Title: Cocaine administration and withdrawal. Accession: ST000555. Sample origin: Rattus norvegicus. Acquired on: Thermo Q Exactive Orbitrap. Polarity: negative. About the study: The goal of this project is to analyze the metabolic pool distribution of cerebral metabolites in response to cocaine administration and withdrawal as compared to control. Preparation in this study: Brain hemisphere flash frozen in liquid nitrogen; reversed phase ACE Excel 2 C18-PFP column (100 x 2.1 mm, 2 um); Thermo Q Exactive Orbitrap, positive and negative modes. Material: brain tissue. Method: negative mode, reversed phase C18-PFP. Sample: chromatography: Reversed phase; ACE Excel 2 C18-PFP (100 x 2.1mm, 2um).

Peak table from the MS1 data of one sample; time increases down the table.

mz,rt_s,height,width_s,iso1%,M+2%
776.0,38,2.3e4,3,69,-
628.3,38,2.3e4,3,-,-
229.0,38,2.3e4,4,-,-
434.9,38,2.2e4,4,-,-
686.9,38,2.1e4,2,-,-
534.9,38,2.1e4,3,-,-
571.0,38,2.1e4,4,-,-
371.1,38,2.1e4,4,-,-
407.9,38,2.1e4,3,-,-
551.0,38,2.0e4,3,-,-
272.0,38,2.0e4,2,-,-
603.8,38,2.0e4,6,-,-
477.9,38,2.0e4,5,-,-
479.1,38,1.9e4,2,-,-
490.9,38,1.8e4,4,-,-
482.1,38,1.8e4,4,-,-
684.9,38,1.7e4,5,-,-
592.0,38,1.7e4,5,-,-
852.9,38,1.7e4,3,-,-
450.0,38,1.7e4,3,-,-
288.0,38,1.6e4,4,-,-
555.9,38,1.5e4,3,-,-
487.0,38,1.5e4,4,-,-
584.2,38,1.5e4,3,-,-
681.9,38,1.3e4,6,-,-
383.0,39,3.3e4,4,-,-
466.8,39,3.3e4,2,-,-
441.9,39,3.3e4,3,-,-
314.0,39,3.2e4,2,-,-
339.0,39,3.2e4,5,-,-
513.9,39,3.2e4,3,-,-
846.7,39,3.2e4,2,68,-
266.2,39,3.1e4,3,-,-
869.2,39,3.0e4,2,-,-
319.9,39,3.0e4,3,-,-
723.6,39,3.0e4,2,-,-
726.8,39,3.0e4,3,-,-
913.8,39,2.9e4,3,-,-
828.5,39,2.8e4,3,-,-
851.3,39,2.7e4,2,-,-
614.1,39,2.7e4,2,-,-
329.9,39,2.6e4,3,-,-
702.7,39,2.6e4,3,-,-
716.8,39,2.6e4,4,-,-
976.9,39,2.6e4,1,-,-
739.6,39,2.5e4,4,-,-
608.0,39,2.4e4,2,-,-
887.5,39,2.3e4,3,-,-
989.7,39,2.3e4,2,-,-
323.9,39,2.3e4,4,-,-
891.7,39,2.3e4,2,74,-
880.7,39,2.3e4,3,75,-
848.9,39,2.3e4,1,-,-
858.9,39,2.2e4,2,-,-
273.0,39,2.2e4,2,-,-
955.1,39,2.2e4,3,-,-
756.1,39,2.2e4,3,-,-
764.4,39,2.2e4,2,-,-
370.0,39,2.2e4,5,-,-
795.6,39,2.2e4,4,-,-
791.9,39,2.1e4,4,-,-
637.4,39,2.1e4,4,-,-
700.8,39,2.1e4,4,67,-
649.7,39,2.1e4,2,-,-
808.7,39,2.1e4,4,-,-
548.9,39,2.1e4,4,-,-
567.8,39,2.1e4,6,-,-
292.0,39,2.0e4,2,-,-
705.1,39,2.0e4,6,-,-
551.7,39,2.0e4,2,-,-
454.8,39,2.0e4,4,-,-
863.9,39,2.0e4,4,-,-
596.9,39,2.0e4,4,-,-
886.6,39,2.0e4,4,-,-
598.0,39,1.9e4,2,-,-
579.9,39,1.9e4,3,-,-
440.0,39,1.9e4,5,-,-
542.0,39,1.9e4,5,-,-
760.6,39,1.9e4,4,-,-
745.7,39,1.8e4,4,-,-
748.8,39,1.8e4,4,-,-
473.0,39,1.8e4,5,-,-
736.7,39,1.8e4,5,-,-
562.8,39,1.8e4,6,-,-
901.9,39,1.8e4,2,-,-
598.8,39,1.7e4,3,-,-
923.0,39,1.7e4,4,-,-
753.9,39,1.7e4,3,-,-
594.9,39,1.7e4,4,-,-
492.0,39,1.7e4,5,-,-
813.2,39,1.7e4,2,-,-
899.8,39,1.6e4,4,-,-
982.7,39,1.6e4,6,-,-
773.8,39,1.6e4,3,-,-
631.9,39,1.6e4,4,-,-
734.7,39,1.6e4,3,-,-
965.8,39,1.6e4,3,-,-
265.1,39,1.6e4,5,-,-
544.8,39,1.5e4,4,-,-
527.9,39,1.5e4,5,-,-
